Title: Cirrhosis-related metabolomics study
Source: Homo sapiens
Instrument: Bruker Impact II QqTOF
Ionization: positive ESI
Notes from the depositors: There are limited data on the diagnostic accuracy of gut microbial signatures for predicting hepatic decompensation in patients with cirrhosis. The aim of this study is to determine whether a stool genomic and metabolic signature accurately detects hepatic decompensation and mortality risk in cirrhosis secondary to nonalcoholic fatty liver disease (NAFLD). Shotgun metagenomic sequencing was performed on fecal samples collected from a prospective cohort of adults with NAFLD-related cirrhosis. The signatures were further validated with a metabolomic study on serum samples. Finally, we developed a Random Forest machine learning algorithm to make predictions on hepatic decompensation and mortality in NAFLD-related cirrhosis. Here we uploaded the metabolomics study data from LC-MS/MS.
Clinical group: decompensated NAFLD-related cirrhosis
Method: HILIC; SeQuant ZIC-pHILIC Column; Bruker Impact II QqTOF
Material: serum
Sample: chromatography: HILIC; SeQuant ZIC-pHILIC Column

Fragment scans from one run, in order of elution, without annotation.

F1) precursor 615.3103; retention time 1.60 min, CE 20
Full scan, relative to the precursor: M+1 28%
mass=155.010, height=0.15; mass=393.240, height=1.00; mass=410.267, height=0.88; mass=411.268, height=0.19

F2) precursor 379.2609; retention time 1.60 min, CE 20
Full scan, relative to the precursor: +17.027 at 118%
mass=98.983, height=0.33; mass=155.009, height=1.00; mass=365.210, height=0.47

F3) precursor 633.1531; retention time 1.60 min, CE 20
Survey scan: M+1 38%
mass=206.047, height=0.41; mass=207.049, height=0.09; mass=223.073, height=1.00; mass=224.077, height=0.10; mass=225.070, height=0.04; mass=411.090, height=0.09; mass=428.117, height=0.11

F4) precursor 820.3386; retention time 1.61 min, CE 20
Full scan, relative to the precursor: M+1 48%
mass=223.074, height=0.19; mass=393.240, height=0.11; mass=410.266, height=1.00; mass=411.269, height=0.22; mass=428.112, height=0.06; mass=615.304, height=0.08

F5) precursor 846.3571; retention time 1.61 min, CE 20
mass=223.073, height=0.70; mass=434.267, height=0.49; mass=436.284, height=1.00; mass=438.295, height=0.70

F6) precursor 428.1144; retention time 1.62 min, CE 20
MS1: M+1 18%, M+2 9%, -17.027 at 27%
mass=206.047, height=1.00; mass=207.049, height=0.10; mass=208.044, height=0.05; mass=223.073, height=0.58; mass=224.077, height=0.08

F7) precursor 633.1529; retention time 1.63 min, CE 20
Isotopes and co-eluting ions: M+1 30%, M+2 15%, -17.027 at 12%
mass=206.047, height=0.46; mass=207.048, height=0.05; mass=208.042, height=0.04; mass=223.074, height=1.00; mass=224.077, height=0.09; mass=225.075, height=0.03; mass=411.089, height=0.10; mass=428.115, height=0.17

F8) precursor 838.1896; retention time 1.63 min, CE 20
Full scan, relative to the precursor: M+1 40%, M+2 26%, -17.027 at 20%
mass=206.047, height=0.14; mass=223.074, height=1.00; mass=224.077, height=0.10; mass=411.087, height=0.20; mass=428.115, height=0.87; mass=429.120, height=0.15; mass=430.115, height=0.09; mass=633.156, height=0.14; mass=634.159, height=0.04

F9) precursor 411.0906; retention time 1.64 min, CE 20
mass=67.054, height=0.03; mass=69.069, height=0.04; mass=71.085, height=0.16; mass=81.070, height=0.07; mass=83.086, height=0.06; mass=85.101, height=0.10; mass=95.085, height=0.11; mass=97.101, height=0.05; mass=98.984, height=0.11; mass=109.101, height=0.11; mass=123.116, height=0.05; mass=155.009, height=1.00; mass=156.013, height=0.04; mass=239.236, height=0.16; mass=240.239, height=0.03; mass=393.239, height=0.95; mass=394.243, height=0.17; mass=395.247, height=0.04

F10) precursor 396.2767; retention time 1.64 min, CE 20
mass=71.086, height=0.13; mass=98.984, height=0.41; mass=155.009, height=1.00; mass=156.011, height=0.09; mass=379.261, height=0.53; mass=380.264, height=0.12

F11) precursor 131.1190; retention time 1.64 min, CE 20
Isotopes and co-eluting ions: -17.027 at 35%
mass=86.096, height=1.00

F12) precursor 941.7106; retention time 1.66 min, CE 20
mass=206.047, height=0.33; mass=223.074, height=1.00; mass=411.088, height=0.22; mass=428.116, height=0.95; mass=429.119, height=0.20; mass=430.111, height=0.21; mass=633.158, height=0.56; mass=633.660, height=0.16; mass=634.161, height=0.23

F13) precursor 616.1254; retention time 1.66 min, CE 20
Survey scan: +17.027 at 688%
mass=393.238, height=1.00; mass=410.266, height=0.95; mass=411.271, height=0.26

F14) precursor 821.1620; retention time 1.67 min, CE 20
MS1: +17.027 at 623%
mass=206.047, height=0.08; mass=223.074, height=0.24; mass=393.239, height=0.11; mass=410.267, height=1.00; mass=411.268, height=0.28

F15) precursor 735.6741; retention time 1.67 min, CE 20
mass=223.072, height=1.00

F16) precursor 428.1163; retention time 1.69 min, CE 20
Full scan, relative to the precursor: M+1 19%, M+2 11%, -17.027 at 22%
mass=206.047, height=1.00; mass=207.049, height=0.07; mass=208.046, height=0.04; mass=223.074, height=0.59; mass=224.076, height=0.04; mass=225.069, height=0.02

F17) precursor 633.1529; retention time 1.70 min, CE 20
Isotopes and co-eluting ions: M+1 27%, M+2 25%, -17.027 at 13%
mass=206.047, height=0.67; mass=207.050, height=0.06; mass=208.044, height=0.03; mass=223.073, height=1.00; mass=224.077, height=0.08; mass=225.069, height=0.04; mass=411.087, height=0.14; mass=413.082, height=0.02; mass=428.114, height=0.16; mass=429.117, height=0.03

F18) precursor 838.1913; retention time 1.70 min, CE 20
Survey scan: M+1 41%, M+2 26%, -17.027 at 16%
mass=206.047, height=0.16; mass=223.073, height=1.00; mass=224.077, height=0.09; mass=225.070, height=0.04; mass=411.088, height=0.17; mass=412.095, height=0.03; mass=428.116, height=0.66; mass=429.118, height=0.14; mass=430.111, height=0.08; mass=633.155, height=0.12; mass=634.155, height=0.03; mass=635.149, height=0.02

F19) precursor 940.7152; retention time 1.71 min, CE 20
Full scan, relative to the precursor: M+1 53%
mass=206.047, height=0.27; mass=223.072, height=0.60; mass=411.087, height=0.20; mass=428.115, height=1.00; mass=429.121, height=0.19; mass=430.109, height=0.14; mass=633.157, height=0.38; mass=634.155, height=0.25

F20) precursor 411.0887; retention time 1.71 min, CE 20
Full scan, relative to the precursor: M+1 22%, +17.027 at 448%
mass=71.085, height=0.13; mass=81.070, height=0.05; mass=83.085, height=0.07; mass=85.101, height=0.15; mass=95.085, height=0.14; mass=97.101, height=0.05; mass=98.984, height=0.11; mass=109.101, height=0.11; mass=155.010, height=1.00; mass=239.235, height=0.21; mass=393.240, height=0.98; mass=394.243, height=0.22

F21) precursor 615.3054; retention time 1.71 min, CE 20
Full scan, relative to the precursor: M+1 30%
mass=393.240, height=1.00; mass=410.267, height=0.86; mass=411.273, height=0.34

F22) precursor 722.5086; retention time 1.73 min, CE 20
mass=663.449, height=1.00; mass=664.454, height=0.54

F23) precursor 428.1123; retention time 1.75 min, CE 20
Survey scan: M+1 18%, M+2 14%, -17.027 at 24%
mass=206.047, height=1.00; mass=207.050, height=0.08; mass=208.043, height=0.03; mass=223.073, height=0.49; mass=224.078, height=0.04

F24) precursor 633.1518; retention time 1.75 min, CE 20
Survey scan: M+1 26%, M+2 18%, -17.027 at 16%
mass=206.047, height=0.61; mass=207.050, height=0.04; mass=208.044, height=0.03; mass=223.073, height=1.00; mass=224.076, height=0.09; mass=225.070, height=0.06; mass=411.088, height=0.10; mass=413.083, height=0.02; mass=428.115, height=0.18; mass=429.122, height=0.03; mass=430.119, height=0.02

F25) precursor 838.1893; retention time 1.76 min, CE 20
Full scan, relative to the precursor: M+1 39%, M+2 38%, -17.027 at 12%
mass=206.047, height=0.19; mass=223.074, height=1.00; mass=224.076, height=0.10; mass=225.069, height=0.04; mass=411.088, height=0.19; mass=412.090, height=0.04; mass=428.115, height=0.80; mass=429.119, height=0.17; mass=430.114, height=0.07; mass=633.157, height=0.16; mass=634.161, height=0.06

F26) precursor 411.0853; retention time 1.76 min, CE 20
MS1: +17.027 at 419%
mass=71.085, height=0.21; mass=85.100, height=0.11; mass=95.086, height=0.13; mass=98.984, height=0.12; mass=109.101, height=0.10; mass=155.009, height=0.98; mass=206.047, height=0.10; mass=239.235, height=0.16; mass=393.239, height=1.00; mass=394.242, height=0.32

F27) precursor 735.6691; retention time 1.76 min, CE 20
mass=223.073, height=1.00

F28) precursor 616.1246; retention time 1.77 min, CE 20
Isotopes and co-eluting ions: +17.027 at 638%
mass=223.073, height=0.79; mass=281.247, height=0.61; mass=393.237, height=0.86; mass=410.266, height=1.00

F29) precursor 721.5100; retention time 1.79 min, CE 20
mass=607.386, height=0.14; mass=608.395, height=0.06; mass=663.453, height=1.00; mass=664.456, height=0.42; mass=665.463, height=0.08; mass=721.505, height=0.33

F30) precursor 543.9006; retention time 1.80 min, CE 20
mass=89.059, height=0.67; mass=101.096, height=1.00; mass=103.075, height=0.81; mass=145.123, height=0.61; mass=534.886, height=0.75; mass=543.902, height=0.82
